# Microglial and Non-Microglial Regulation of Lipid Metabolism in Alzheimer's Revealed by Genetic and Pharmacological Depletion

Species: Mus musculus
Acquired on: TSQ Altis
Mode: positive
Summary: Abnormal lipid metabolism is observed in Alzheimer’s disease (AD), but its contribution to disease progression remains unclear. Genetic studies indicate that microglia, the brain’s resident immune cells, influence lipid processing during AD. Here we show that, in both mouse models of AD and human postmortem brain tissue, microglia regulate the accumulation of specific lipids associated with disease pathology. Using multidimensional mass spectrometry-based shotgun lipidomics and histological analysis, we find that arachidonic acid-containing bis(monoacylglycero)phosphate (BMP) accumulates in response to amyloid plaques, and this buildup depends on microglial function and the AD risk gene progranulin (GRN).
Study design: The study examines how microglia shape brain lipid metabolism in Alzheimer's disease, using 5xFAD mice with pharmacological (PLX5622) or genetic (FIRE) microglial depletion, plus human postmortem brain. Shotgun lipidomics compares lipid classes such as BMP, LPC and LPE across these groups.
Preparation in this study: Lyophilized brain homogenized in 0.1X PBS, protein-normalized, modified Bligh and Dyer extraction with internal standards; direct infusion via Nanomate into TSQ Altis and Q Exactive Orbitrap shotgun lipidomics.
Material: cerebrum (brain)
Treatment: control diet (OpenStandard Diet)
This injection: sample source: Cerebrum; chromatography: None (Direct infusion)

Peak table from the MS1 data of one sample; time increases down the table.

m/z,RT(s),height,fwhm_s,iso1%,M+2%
606.7,21,1.5e5,7,-,-
562.4,22,2.4e5,20,-,-
866.1,22,2.1e5,8,-,-
691.8,23,2.2e5,6,-,-
865.1,23,2.0e5,7,-,-
639.0,24,2.2e5,18,-,-
980.7,24,2.0e5,9,-,-
728.3,24,2.0e5,16,-,-
528.9,24,1.8e5,10,-,-
988.1,25,2.4e5,28,-,-
960.8,25,2.3e5,10,-,-
586.9,25,2.3e5,17,-,-
543.7,25,1.8e5,10,-,-
922.3,26,2.3e5,10,-,-
572.2,26,1.9e5,11,-,-
609.0,26,1.7e5,11,-,-
636.2,26,1.4e5,23,-,-
564.1,26,1.4e5,15,-,-
594.1,27,1.6e5,19,-,-
917.3,28,2.2e5,8,-,-
874.0,28,1.8e5,6,-,-
556.4,28,1.3e5,6,-,-
619.7,29,2.3e5,21,-,-
932.7,29,2.2e5,17,-,-
873.1,30,2.0e5,20,-,-
882.3,30,2.0e5,8,-,-
666.2,30,1.6e5,18,-,-
920.0,31,2.4e5,6,-,-
684.7,31,1.9e5,24,-,-
992.4,32,2.3e5,28,-,-
667.6,32,2.3e5,275,-,-
990.6,32,2.0e5,24,-,-
640.5,32,1.9e5,25,-,-
672.1,33,2.1e5,13,-,-
553.9,33,1.7e5,9,-,-
641.9,34,1.3e5,7,-,-
962.1,35,2.3e5,18,-,-
596.8,35,2.0e5,17,-,-
666.6,35,1.9e5,12,-,-
610.5,35,1.8e5,6,-,-
706.3,36,2.4e5,10,-,-
728.3,36,2.2e5,9,-,-
621.1,36,1.8e5,9,-,-
640.0,37,1.4e5,8,-,-
958.7,38,2.3e5,9,-,-
714.1,38,2.0e5,11,-,-
865.0,39,2.3e5,9,-,-
939.2,39,2.2e5,4,-,-
686.2,39,2.0e5,5,-,-
976.9,40,2.3e5,11,-,-
863.2,40,2.3e5,10,-,-
591.4,42,2.2e5,15,-,-
976.1,42,2.1e5,7,-,-
656.1,42,2.1e5,14,-,-
555.9,42,1.3e5,13,-,-
610.3,42,1.3e5,11,-,-
979.5,43,2.3e5,14,97,-
905.2,43,2.3e5,21,-,-
991.0,43,2.1e5,18,-,-
996.6,43,2.1e5,8,-,-
638.6,44,1.8e5,33,-,-
933.1,45,2.3e5,264,-,-
619.1,45,2.3e5,15,-,-
511.7,45,1.2e5,13,-,-
990.3,46,1.8e5,10,-,-
719.0,47,2.3e5,6,-,-
974.5,47,2.3e5,19,-,-
668.3,47,1.9e5,9,-,-
678.0,47,1.5e5,5,-,-
926.3,48,2.4e5,10,-,-
960.4,48,2.2e5,28,-,-
500.4,48,2.0e5,21,-,-
976.6,49,2.2e5,260,-,-
530.9,50,2.2e5,14,-,-
589.9,50,2.1e5,13,-,-
622.5,50,1.4e5,8,-,-
705.2,51,2.2e5,11,-,-
893.3,51,2.1e5,13,-,-
981.3,51,2.0e5,11,-,-
664.2,51,1.8e5,256,-,-
712.0,51,1.8e5,11,-,-
640.2,51,1.5e5,7,-,-
685.0,51,1.1e5,10,-,-
513.9,51,1.1e5,4,-,-
889.2,52,2.2e5,13,-,-
882.0,52,2.2e5,18,-,-
621.3,52,2.2e5,257,-,-
558.5,52,1.8e5,24,-,-
570.3,52,1.7e5,8,-,-
641.0,52,1.7e5,18,-,-
949.2,53,2.1e5,7,-,-
619.8,53,1.9e5,12,-,-
626.7,53,1.7e5,11,-,-
577.8,53,1.5e5,8,-,-
608.1,53,1.2e5,9,-,-
894.1,54,2.1e5,17,-,-
639.1,55,1.5e5,254,-,-
522.2,55,1.3e5,10,-,-
944.4,57,2.2e5,13,-,-
557.7,57,1.6e5,4,-,-
990.2,58,2.2e5,248,-,-
606.2,58,1.6e5,10,-,-
964.2,59,2.3e5,252,-,-
625.0,60,2.0e5,249,-,-
627.9,60,1.6e5,249,-,-
639.5,301,2.2e5,279,-,-
953.1,301,2.0e5,265,-,-
637.9,301,1.8e5,255,-,-
961.2,302,2.1e5,257,-,-
635.2,302,1.9e5,248,-,-
890.3,303,2.1e5,248,-,-
711.8,303,1.6e5,8,-,-
699.8,304,2.2e5,255,-,-
947.2,304,2.1e5,248,-,-
608.5,304,1.3e5,252,-,-
609.5,305,2.1e5,260,-,-
675.8,305,2.1e5,6,-,-
606.4,305,2.0e5,249,-,-
665.0,305,1.8e5,8,-,-
644.4,305,2.3e5,279,-,-
981.2,305,2.2e5,14,-,-
972.3,305,2.1e5,6,-,-
948.8,308,2.2e5,248,-,-
964.5,308,2.1e5,7,-,-
705.9,308,1.5e5,9,-,-
606.5,309,2.1e5,22,-,-
941.1,310,2.3e5,5,-,-
610.4,311,2.1e5,14,-,-
665.6,312,2.2e5,258,-,-
625.1,312,2.2e5,7,-,-
614.2,313,2.3e5,6,-,-
626.7,313,2.0e5,14,-,-
678.4,313,2.1e5,275,-,-
667.9,314,2.0e5,18,-,-
640.3,315,1.9e5,259,-,-
666.8,315,1.8e5,7,-,-
960.3,316,2.3e5,6,-,-
636.5,316,2.0e5,17,-,-
916.5,317,2.4e5,18,-,-
663.0,317,1.9e5,4,-,-
665.8,317,1.9e5,7,-,-
662.2,317,1.7e5,13,-,-
606.0,317,1.5e5,8,-,-
714.0,317,2.4e5,10,-,-
980.8,317,2.4e5,15,-,-
995.3,318,2.3e5,10,-,-
668.7,318,2.1e5,5,-,-
620.8,318,1.9e5,7,-,-
972.4,319,2.2e5,6,-,-
686.0,319,1.9e5,10,-,-
651.1,320,2.2e5,10,-,-
952.2,320,2.1e5,16,-,-
907.2,321,2.3e5,5,-,-
977.1,321,2.3e5,8,-,-
987.2,321,1.6e5,7,-,-
990.4,321,2.3e5,6,-,-
955.1,321,2.2e5,14,-,-
853.1,321,2.1e5,5,-,-
698.1,321,2.1e5,4,-,-
948.8,322,2.0e5,7,-,-
677.1,323,2.2e5,15,-,-
959.4,323,1.8e5,4,-,-
689.1,325,2.3e5,6,-,-
676.6,325,2.1e5,7,-,-
976.8,325,1.7e5,3,-,-
652.8,325,1.5e5,6,-,-
716.1,326,1.7e5,6,-,-
642.8,326,1.5e5,6,-,-
937.2,327,2.0e5,22,-,-
978.1,328,2.2e5,27,-,-
664.9,329,2.3e5,14,-,-
880.1,329,2.4e5,8,-,-
932.2,329,2.3e5,6,-,-
638.0,329,2.0e5,4,-,-
934.4,331,2.3e5,18,-,-
976.3,331,2.2e5,7,-,-
663.2,331,2.1e5,14,-,-
658.1,332,2.3e5,7,-,-
993.3,332,2.3e5,12,-,-
837.1,332,2.2e5,6,-,-
825.1,332,2.2e5,9,-,-
876.2,333,2.0e5,10,-,-
684.4,334,2.3e5,318,-,-
865.8,334,2.1e5,9,-,-
967.5,334,2.1e5,20,-,-
686.1,334,1.9e5,6,-,-
639.0,336,2.3e5,35,-,-
891.3,337,2.3e5,5,-,-
635.6,337,2.2e5,9,-,-
920.4,337,2.3e5,8,-,-
649.2,337,1.9e5,4,-,-
703.1,338,2.3e5,10,-,-
726.0,339,2.4e5,6,-,-
986.7,339,2.2e5,11,-,-
973.4,340,2.3e5,20,-,-
948.6,341,2.3e5,32,-,-
606.3,341,2.1e5,22,-,-
967.2,341,2.1e5,10,-,-
980.9,341,2.1e5,17,-,-
628.2,341,1.9e5,14,-,-
